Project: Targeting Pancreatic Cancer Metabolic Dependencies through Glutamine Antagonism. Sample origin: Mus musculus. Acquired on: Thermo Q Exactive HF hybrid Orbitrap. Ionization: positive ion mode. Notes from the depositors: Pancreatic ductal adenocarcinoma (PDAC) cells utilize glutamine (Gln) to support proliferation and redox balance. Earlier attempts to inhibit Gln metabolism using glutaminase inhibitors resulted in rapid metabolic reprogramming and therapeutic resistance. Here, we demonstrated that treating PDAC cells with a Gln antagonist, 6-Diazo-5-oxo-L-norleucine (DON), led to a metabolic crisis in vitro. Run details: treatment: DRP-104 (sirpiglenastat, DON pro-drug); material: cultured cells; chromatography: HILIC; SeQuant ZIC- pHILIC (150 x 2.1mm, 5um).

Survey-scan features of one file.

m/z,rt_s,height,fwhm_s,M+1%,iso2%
330.058,410,4.2e4,6,-,-
93.719,410,4.1e4,15,-,-
578.272,410,4.0e4,49,-,-
132.065,412,1.9e5,23,-,-
77.994,412,1.8e5,6,-,-
152.107,412,1.6e5,17,-,-
77.971,412,1.6e5,14,-,-
77.983,412,1.4e5,15,-,-
114.073,412,1.4e5,14,-,-
162.076,412,1.1e5,24,-,-
190.086,412,1.1e5,19,-,-
144.065,412,8.6e4,30,-,-
137.103,412,8.3e4,8,-,-
355.287,412,6.1e4,65,-,-
761.622,412,5.4e4,49,-,-
836.666,412,5.0e4,23,-,-
121.078,412,5.0e4,17,-,-
487.223,412,4.9e4,24,-,-
93.070,412,4.8e4,14,-,-
102.047,412,4.7e4,19,-,-
78.000,412,4.6e4,15,-,-
701.556,412,4.5e4,16,-,-
174.106,412,4.3e4,14,-,-
217.140,412,4.1e4,15,-,-
84.045,412,3.7e4,16,-,-
302.304,412,3.3e4,21,-,-
822.655,412,3.2e4,31,-,-
212.826,412,3.2e4,26,-,-
137.074,413,1.4e5,10,-,-
78.006,413,8.3e4,15,-,-
121.892,413,8.0e4,15,-,-
77.039,413,5.1e4,16,-,-
70.066,413,4.5e4,21,-,-
72.045,413,4.1e4,19,-,-
121.881,413,4.1e4,24,-,-
93.721,413,3.9e4,28,-,-
749.586,413,3.8e4,21,-,-
121.782,413,3.4e4,40,-,-
132.052,413,3.1e4,12,-,-
121.871,414,2.1e5,6,-,-
77.994,414,2.1e5,6,-,-
121.827,414,1.5e5,27,-,-
487.393,414,1.2e5,10,-,-
137.063,414,9.2e4,22,-,-
705.588,414,6.6e4,44,-,-
142.086,414,5.9e4,58,-,-
113.107,414,5.7e4,20,-,-
176.072,414,5.1e4,18,-,-
311.148,414,3.9e4,12,-,-
725.554,414,3.8e4,44,-,-
121.864,414,3.4e4,25,-,-
121.826,415,2.1e5,15,-,-
77.972,415,2.0e5,13,-,-
121.805,415,8.2e4,18,-,-
77.960,415,7.9e4,14,-,-
111.055,415,7.0e4,30,-,-
129.131,415,5.6e4,15,-,-
77.999,415,5.2e4,13,-,-
487.576,415,5.1e4,23,-,-
77.949,415,5.0e4,28,-,-
121.782,415,3.8e4,10,-,-
77.982,417,1.4e5,8,-,-
136.988,417,1.3e5,17,-,-
137.426,417,8.6e4,8,-,-
121.858,417,6.9e4,27,-,-
77.988,417,6.9e4,15,-,-
137.027,417,6.6e4,18,-,-
835.663,417,6.0e4,15,-,-
487.217,417,4.8e4,14,-,-
160.024,417,4.6e4,9,-,-
789.672,417,3.7e4,15,-,-
78.002,417,3.6e4,18,-,-
295.065,418,2.4e5,14,-,-
121.827,418,1.8e5,5,-,-
121.872,418,1.7e5,8,-,-
121.850,418,1.4e5,10,-,-
77.984,418,9.3e4,6,-,-
121.853,418,7.1e4,18,-,-
77.974,418,6.9e4,23,-,-
77.961,418,6.9e4,27,-,-
212.037,418,6.8e4,12,-,-
77.996,418,6.6e4,17,-,-
77.986,418,5.4e4,34,-,-
200.054,418,5.2e4,15,-,-
77.975,418,4.7e4,17,-,-
77.994,419,1.4e5,5,-,-
78.006,419,8.1e4,20,-,-
239.993,419,7.6e4,18,-,-
137.396,419,7.1e4,13,-,-
136.697,419,7.0e4,13,-,-
121.854,419,6.5e4,10,-,-
121.862,419,5.9e4,25,-,-
77.997,419,5.3e4,17,-,-
121.881,419,4.5e4,22,-,-
362.084,419,4.5e4,14,-,-
77.987,419,4.3e4,37,-,-
121.876,419,4.2e4,23,-,-
121.855,419,3.7e4,34,-,-
77.971,421,1.8e5,8,-,-
273.083,421,1.5e5,12,-,-
77.994,421,1.3e5,13,-,-
136.666,421,9.5e4,14,-,-
137.427,421,8.2e4,8,-,-
121.804,421,7.4e4,21,-,-
181.009,421,5.7e4,13,-,-
121.819,421,4.6e4,29,-,-
154.061,421,4.4e4,9,-,-
116.071,421,4.1e4,44,-,-
78.006,421,3.6e4,22,-,-
121.847,422,2.2e5,8,-,-
175.001,422,2.1e5,19,-,-
77.993,422,1.7e5,9,-,-
77.982,422,1.2e5,10,-,-
487.392,422,1.1e5,18,-,-
160.031,422,9.7e4,20,-,-
94.040,422,9.4e4,14,-,-
656.250,422,4.5e4,18,-,-
178.072,423,8.9e4,18,-,-
240.108,423,6.2e4,15,-,-
121.831,423,4.1e4,34,-,-
121.842,423,4.1e4,23,-,-
515.411,423,3.5e4,41,-,-
130.086,423,3.4e4,25,-,-
824.649,423,3.4e4,20,-,-
77.970,425,1.3e5,6,-,-
77.983,425,1.0e5,23,-,-
424.185,425,3.4e4,39,-,-
200.237,426,9.8e4,68,-,-
370.114,426,7.8e4,19,-,-
211.982,426,4.9e4,24,-,-
136.989,426,4.4e4,19,-,-
312.127,426,3.3e4,18,-,-
249.184,426,3.2e4,36,-,-
121.870,427,1.3e5,7,-,-
88.076,427,8.7e4,13,-,-
86.060,427,8.7e4,23,-,-
128.953,427,3.9e4,9,-,-
993.651,427,3.4e4,11,-,-
121.826,428,1.3e5,5,-,-
78.005,428,5.9e4,13,-,-
137.016,430,2.1e5,8,-,-
121.845,430,1.4e5,9,-,-
121.821,430,8.5e4,7,-,-
77.957,430,4.0e4,31,-,-
148.060,430,3.3e4,15,-,-
262.164,431,4.0e4,22,-,-
246.144,431,3.9e4,15,-,-
120.066,431,3.2e4,31,-,-
109.101,431,3.2e4,41,-,-
268.139,432,1.6e5,11,16,-
121.868,432,1.3e5,22,-,-
102.055,432,3.3e4,20,-,-
146.027,432,3.2e4,15,-,-
140.101,433,8.8e4,19,-,-
275.157,433,8.6e4,10,-,-
77.970,435,1.2e5,19,-,-
121.825,436,1.2e5,6,-,-
81.045,437,1.1e5,39,-,-
183.087,437,8.1e4,16,-,-
228.098,437,3.6e4,23,-,-
212.033,437,3.5e4,36,-,-
88.076,438,8.8e4,11,-,-
176.066,438,5.3e4,16,-,-
212.152,440,1.7e5,13,-,-
121.823,440,1.3e5,18,-,-
132.075,440,1.1e5,9,-,-
251.054,440,4.1e4,20,-,-
336.325,440,3.7e4,13,-,-
212.133,440,3.4e4,16,-,-
187.107,440,3.2e4,15,-,-
212.039,441,2.0e5,14,8,-
121.845,441,1.5e5,13,-,-
77.969,441,1.2e5,9,-,-
94.065,441,9.5e4,18,-,-
121.800,441,4.9e4,13,-,-
132.157,441,3.2e4,18,-,-
192.065,442,1.3e5,16,19,-
174.076,442,1.2e5,20,-,-
77.992,442,1.2e5,13,-,-
236.072,442,1.0e5,39,-,-
88.076,442,9.2e4,6,-,-
83.061,442,8.9e4,55,-,-
146.060,442,3.8e4,18,-,-
132.074,444,1.1e5,9,-,-
132.129,444,9.4e4,6,-,-
136.076,444,6.9e4,18,-,-
212.828,444,4.7e4,44,-,-
121.890,444,4.5e4,19,-,-
141.123,444,4.1e4,33,-,-
221.091,444,3.7e4,13,-,-
132.047,444,3.6e4,14,-,-
211.367,444,3.5e4,10,-,-
129.105,445,2.1e5,6,-,-
91.107,445,1.8e5,18,-,-
212.208,445,6.7e4,5,-,-
140.125,445,3.7e4,14,-,-
132.157,445,3.3e4,5,-,-
231.073,445,3.2e4,15,-,-
173.128,446,4.7e4,16,-,-
77.993,447,1.3e5,13,-,-
132.129,447,8.1e4,12,-,-
78.004,447,6.3e4,6,-,-
121.868,449,1.3e5,9,-,-
126.077,449,5.8e4,11,-,-
214.126,449,3.8e4,40,-,-
77.981,450,7.6e4,13,-,-
243.206,450,4.0e4,11,-,-
359.102,451,1.8e5,21,-,-
137.074,451,1.7e5,6,-,-
137.016,451,1.2e5,8,-,-
77.991,451,9.4e4,8,-,-
88.076,451,9.2e4,7,-,-
690.540,451,3.6e4,51,-,-
212.048,451,3.3e4,41,-,-
718.535,451,3.3e4,28,-,-
212.151,452,2.3e5,13,-,-
121.824,452,1.5e5,17,-,-
77.969,452,1.1e5,13,-,-
78.004,452,6.4e4,7,-,-
193.133,452,6.2e4,78,-,-
178.107,452,5.1e4,13,-,-
121.846,454,1.8e5,16,-,-
163.133,454,5.6e4,60,-,-
112.112,454,4.8e4,18,-,-
313.051,454,4.8e4,15,-,-
211.423,454,4.6e4,11,-,-
315.300,454,4.2e4,24,-,-
212.769,454,4.1e4,7,-,-
169.076,454,3.2e4,8,-,-
121.868,455,1.6e5,12,-,-
77.970,455,1.2e5,13,-,-
136.987,455,8.3e4,12,-,-
77.959,455,6.6e4,21,-,-
200.048,455,4.8e4,14,-,-
653.323,455,3.8e4,23,-,-
115.123,455,3.5e4,39,-,-
212.038,457,2.1e5,30,-,-
137.103,457,1.3e5,13,-,-
212.206,457,7.2e4,24,-,-
219.098,457,6.3e4,19,-,-
332.095,457,5.9e4,27,-,-
803.669,457,5.7e4,22,-,-
77.986,457,5.7e4,21,-,-
100.112,457,4.4e4,29,-,-
116.071,457,3.5e4,26,-,-
336.179,457,3.3e4,17,-,-
481.178,457,3.2e4,12,-,-
77.993,458,1.5e5,12,-,-
77.981,458,1.2e5,16,-,-
121.859,458,5.3e4,39,-,-
121.817,458,4.5e4,24,-,-
106.086,458,4.1e4,89,-,-
128.071,458,4.0e4,97,-,-
93.720,458,3.5e4,19,-,-
649.629,458,3.3e4,10,-,-
121.845,459,1.7e5,5,-,-
77.992,459,1.6e5,11,-,-
121.822,459,1.5e5,7,-,-
136.064,459,1.2e5,6,-,-
745.417,459,7.8e4,24,-,-
271.092,459,6.1e4,16,-,-
309.041,459,6.0e4,28,-,-
487.561,459,3.9e4,14,-,-
372.150,459,3.5e4,12,-,-
210.087,459,3.4e4,41,-,-
301.496,460,2.2e5,4,-,-
77.993,460,1.8e5,5,-,-
139.050,460,1.8e5,21,-,-
136.988,460,1.3e5,16,-,-
480.174,460,1.3e5,20,-,-
77.981,460,1.1e5,7,-,-
78.005,460,8.6e4,19,-,-
121.890,460,6.8e4,20,-,-
110.071,460,6.8e4,12,-,-
94.040,460,6.2e4,19,-,-
137.426,460,6.0e4,16,-,-
143.081,460,5.5e4,16,-,-
137.065,460,5.1e4,21,-,-
413.140,460,4.6e4,13,-,-
705.586,460,4.5e4,21,-,-
183.004,460,4.4e4,21,-,-
372.035,460,4.3e4,13,-,-
487.569,460,4.1e4,49,-,-
278.247,460,3.9e4,9,-,-
121.824,462,2.0e5,15,-,-
77.970,462,1.8e5,14,-,-
171.076,462,1.4e5,17,-,-
137.426,462,8.7e4,13,-,-
760.618,462,8.6e4,29,52,-
178.072,462,7.8e4,16,-,-
93.045,462,4.6e4,23,-,-
77.947,462,4.1e4,25,-,-
151.061,462,3.7e4,29,-,-
77.994,463,1.6e5,7,-,-
77.981,463,1.3e5,13,-,-
575.122,463,1.2e5,21,37,-
270.084,463,9.0e4,19,-,-
139.052,463,7.6e4,18,-,-
162.076,463,6.4e4,16,-,-
407.198,463,5.6e4,16,-,-
132.157,463,3.8e4,19,-,-
376.046,463,3.8e4,16,-,-
216.615,463,3.2e4,48,-,-
121.847,465,2.1e5,12,-,-
119.035,465,1.9e5,18,-,-
212.149,465,1.9e5,12,-,-
121.869,465,1.8e5,12,-,-
77.994,465,1.1e5,6,-,-
121.802,465,6.9e4,8,-,-
373.060,465,5.7e4,20,-,-
487.215,465,3.9e4,5,-,-
93.722,465,3.6e4,37,-,-
720.552,465,3.2e4,60,-,-
136.064,466,1.6e5,13,-,-
400.181,466,1.0e5,17,-,-
136.666,466,9.7e4,17,-,-
86.082,466,8.5e4,16,-,-
77.959,466,7.1e4,8,-,-
87.094,466,6.7e4,19,-,-
211.365,466,6.2e4,57,-,-
137.070,466,5.8e4,20,-,-
92.094,466,4.5e4,21,-,-
77.996,466,4.2e4,11,-,-
140.125,466,4.0e4,16,-,-
121.830,466,3.7e4,7,-,-
144.065,467,1.4e5,18,-,-
250.102,467,7.0e4,13,-,-
139.089,467,6.5e4,16,-,-
136.697,467,6.3e4,21,-,-
137.396,467,5.2e4,9,-,-
173.128,467,4.4e4,21,-,-
82.052,467,4.2e4,13,-,-
89.055,467,4.1e4,17,-,-
121.844,469,2.3e5,5,-,-
121.822,469,1.9e5,9,-,-
77.991,469,1.5e5,5,-,-
78.003,469,8.5e4,5,-,-
80.050,469,7.9e4,23,-,-
121.890,469,7.3e4,15,-,-
113.071,469,5.5e4,24,-,-
79.042,469,5.0e4,26,-,-
384.220,469,4.1e4,60,-,-
121.838,469,3.3e4,23,-,-
154.061,469,3.2e4,16,-,-
137.017,470,2.2e5,12,-,-
74.087,470,1.5e5,16,-,-
121.801,470,6.7e4,11,-,-
235.092,470,6.1e4,18,-,-
121.852,470,5.3e4,20,-,-
121.868,471,1.9e5,15,-,-
77.992,471,1.6e5,9,-,-
103.050,471,1.3e5,15,-,-
487.388,471,1.1e5,28,-,-
763.598,471,7.3e4,12,-,-
77.958,471,6.9e4,10,-,-
514.310,471,4.8e4,43,-,-
91.114,471,4.2e4,9,-,-
143.081,471,4.0e4,44,-,-
228.122,471,3.7e4,9,-,-
121.879,471,3.5e4,29,-,-
69.071,473,2.5e5,19,-,-
121.846,473,2.0e5,21,-,-
77.970,473,1.7e5,10,-,-
77.982,473,9.7e4,12,-,-
133.099,473,8.5e4,13,-,-
78.004,473,8.4e4,19,-,-
86.111,473,7.8e4,17,-,-
139.148,473,6.6e4,17,-,-
92.127,473,5.4e4,16,-,-
121.858,473,4.7e4,21,-,-
217.081,473,4.1e4,9,-,-
373.212,473,4.0e4,23,-,-
212.151,474,2.3e5,35,-,-
121.869,474,1.5e5,5,-,-
77.993,474,1.1e5,19,-,-
132.129,474,1.1e5,17,-,-
366.186,474,9.1e4,12,-,-
96.064,474,4.7e4,77,-,-
141.123,474,4.1e4,15,-,-
791.624,474,3.9e4,23,-,-
96.045,474,3.5e4,53,-,-
121.849,475,1.7e5,7,-,-
121.871,475,1.2e5,11,-,-
257.074,475,9.1e4,19,-,-
235.092,475,8.8e4,12,-,-
121.803,475,6.2e4,13,-,-
373.203,475,5.8e4,15,-,-
278.612,475,4.9e4,24,-,-
214.180,475,3.5e4,129,-,-
77.994,477,1.1e5,11,-,-
144.138,477,4.9e4,27,-,-
273.047,477,4.1e4,15,-,-
280.138,477,3.9e4,17,-,-
189.087,478,5.7e4,19,-,-
129.105,478,4.1e4,18,-,-
212.058,478,3.6e4,38,-,-
121.827,479,1.1e5,8,-,-
417.244,479,9.1e4,17,-,-
77.983,479,8.2e4,10,-,-
77.972,479,7.7e4,22,-,-
